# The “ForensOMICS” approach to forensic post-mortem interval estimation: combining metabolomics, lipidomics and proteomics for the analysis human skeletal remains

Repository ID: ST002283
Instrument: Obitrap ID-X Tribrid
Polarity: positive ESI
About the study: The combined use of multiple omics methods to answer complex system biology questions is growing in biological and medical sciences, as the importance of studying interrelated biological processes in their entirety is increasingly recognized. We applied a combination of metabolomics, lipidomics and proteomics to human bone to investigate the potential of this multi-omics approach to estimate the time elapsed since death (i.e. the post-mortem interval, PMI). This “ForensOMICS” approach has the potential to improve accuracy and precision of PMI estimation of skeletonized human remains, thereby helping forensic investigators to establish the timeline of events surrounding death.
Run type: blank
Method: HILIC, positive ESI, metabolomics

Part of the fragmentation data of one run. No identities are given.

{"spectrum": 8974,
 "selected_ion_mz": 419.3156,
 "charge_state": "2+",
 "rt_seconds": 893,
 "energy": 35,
 "msms": [[147.3422,239],[147.3516,378],[147.3609,368],[147.3700,340],[149.0229,999],[173.4619,332],[220.9356,258],[256.9810,231],[282.9038,526],[350.8923,484]]}

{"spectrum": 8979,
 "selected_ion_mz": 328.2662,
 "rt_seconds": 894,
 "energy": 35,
 "msms": [[75.0257,389],[89.0595,188],[93.0363,999],[98.9839,714],[117.0727,398],[133.0857,213],[155.9236,152],[283.1742,269],[285.0515,175],[304.2290,163]]}

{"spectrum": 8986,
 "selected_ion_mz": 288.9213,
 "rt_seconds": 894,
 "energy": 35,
 "msms": [[57.0696,686],[85.0190,165],[90.9763,999],[126.8295,192],[159.9522,157],[171.1375,795],[220.9341,296],[237.9082,542],[275.8711,192],[281.0637,171]]}

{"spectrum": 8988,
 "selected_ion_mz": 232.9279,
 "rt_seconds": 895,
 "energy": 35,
 "msms": [[66.9434,431],[69.9630,364],[79.3682,353],[81.1067,361],[99.1647,346],[112.7728,410],[173.4550,999],[173.4642,867]]}

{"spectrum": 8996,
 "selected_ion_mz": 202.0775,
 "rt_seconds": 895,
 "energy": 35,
 "msms": [[53.8931,30],[53.9313,32],[56.9118,42],[57.9862,29],[70.0884,32],[102.0907,44],[202.0773,999]]}

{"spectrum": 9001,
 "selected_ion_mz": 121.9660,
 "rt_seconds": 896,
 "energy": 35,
 "msms": [[62.9288,999],[91.1269,545],[93.0570,608],[94.0648,830]]}

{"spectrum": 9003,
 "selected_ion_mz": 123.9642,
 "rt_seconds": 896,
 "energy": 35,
 "msms": [[64.9270,999],[65.0750,551],[89.0253,634],[112.0391,916]]}

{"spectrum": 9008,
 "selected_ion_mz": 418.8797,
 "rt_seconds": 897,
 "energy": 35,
 "msms": [[71.0852,425],[90.9763,247],[133.0856,178],[149.0229,999],[232.9265,203],[274.9544,194],[276.8387,180],[282.9044,200],[350.8916,426],[363.8140,207]]}

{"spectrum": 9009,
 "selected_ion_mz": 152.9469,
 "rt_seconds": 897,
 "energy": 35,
 "msms": [[95.9598,382],[102.0215,999],[107.0005,894],[130.0164,903]]}

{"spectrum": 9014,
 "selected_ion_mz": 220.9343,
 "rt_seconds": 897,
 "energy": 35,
 "msms": [[58.0650,314],[68.1000,234],[72.9652,296],[90.9763,999],[122.1347,244],[160.1866,265],[202.9350,224]]}

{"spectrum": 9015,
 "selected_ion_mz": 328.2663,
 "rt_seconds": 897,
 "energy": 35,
 "msms": [[75.0258,322],[89.0594,410],[93.0363,999],[98.9838,842],[117.0727,164],[133.0857,160],[196.7650,131],[199.9952,140],[283.1755,194],[304.2295,374]]}

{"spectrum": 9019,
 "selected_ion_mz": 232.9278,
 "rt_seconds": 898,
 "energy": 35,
 "msms": [[59.6299,373],[63.0769,468],[80.5599,405],[91.4960,351],[103.1995,390],[113.1633,358],[173.4557,999],[173.4646,708],[188.9275,366],[191.7148,416]]}

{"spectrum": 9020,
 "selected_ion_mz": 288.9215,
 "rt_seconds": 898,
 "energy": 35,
 "msms": [[57.0696,714],[60.0742,172],[90.9763,999],[110.9173,159],[171.1373,504],[177.9300,177],[181.0667,177],[223.2502,181],[237.9085,252],[281.8849,165]]}

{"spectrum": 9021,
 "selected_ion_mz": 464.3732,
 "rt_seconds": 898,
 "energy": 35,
 "msms": [[133.0854,739],[160.0781,871],[227.8356,999],[381.7054,940]]}

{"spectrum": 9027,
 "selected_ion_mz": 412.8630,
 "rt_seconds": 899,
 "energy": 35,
 "msms": [[85.0803,521],[87.0436,705],[90.9400,461],[193.7708,462],[200.0382,417],[282.9042,999],[303.7538,448],[322.9996,523],[349.8355,434],[385.7010,467]]}

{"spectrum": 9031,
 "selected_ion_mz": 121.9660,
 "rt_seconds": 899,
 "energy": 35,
 "msms": [[60.9051,401],[62.9288,999],[80.0492,794],[82.9799,351],[93.0572,762],[96.0756,383],[105.0459,335]]}

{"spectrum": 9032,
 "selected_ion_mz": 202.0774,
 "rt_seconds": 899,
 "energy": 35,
 "msms": [[84.9362,38],[90.0012,34],[126.9438,32],[202.0773,999]]}

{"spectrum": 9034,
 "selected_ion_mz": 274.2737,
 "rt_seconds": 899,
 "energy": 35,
 "msms": [[74.3182,130],[86.6516,125],[147.3336,123],[147.3429,193],[147.3523,249],[147.3625,271],[147.3722,192],[162.2751,128],[173.4605,338],[274.2736,999]]}

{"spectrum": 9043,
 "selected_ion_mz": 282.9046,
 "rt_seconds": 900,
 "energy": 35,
 "msms": [[73.0262,199],[89.0594,999],[96.0144,202],[133.0854,443],[176.9381,242],[232.9274,235],[253.1030,252]]}

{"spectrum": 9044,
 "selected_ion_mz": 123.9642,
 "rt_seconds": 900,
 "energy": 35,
 "msms": [[52.0769,503],[64.9270,999],[70.0308,598],[73.0685,464],[80.0490,464],[83.0602,584],[96.0440,718]]}

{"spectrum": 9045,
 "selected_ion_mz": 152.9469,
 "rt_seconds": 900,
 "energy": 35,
 "msms": [[102.0215,561],[107.0005,773],[130.0166,999],[150.0397,406]]}

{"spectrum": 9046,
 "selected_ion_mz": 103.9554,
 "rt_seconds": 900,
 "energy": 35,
 "msms": [[58.0649,353],[60.0806,262],[62.9288,999]]}
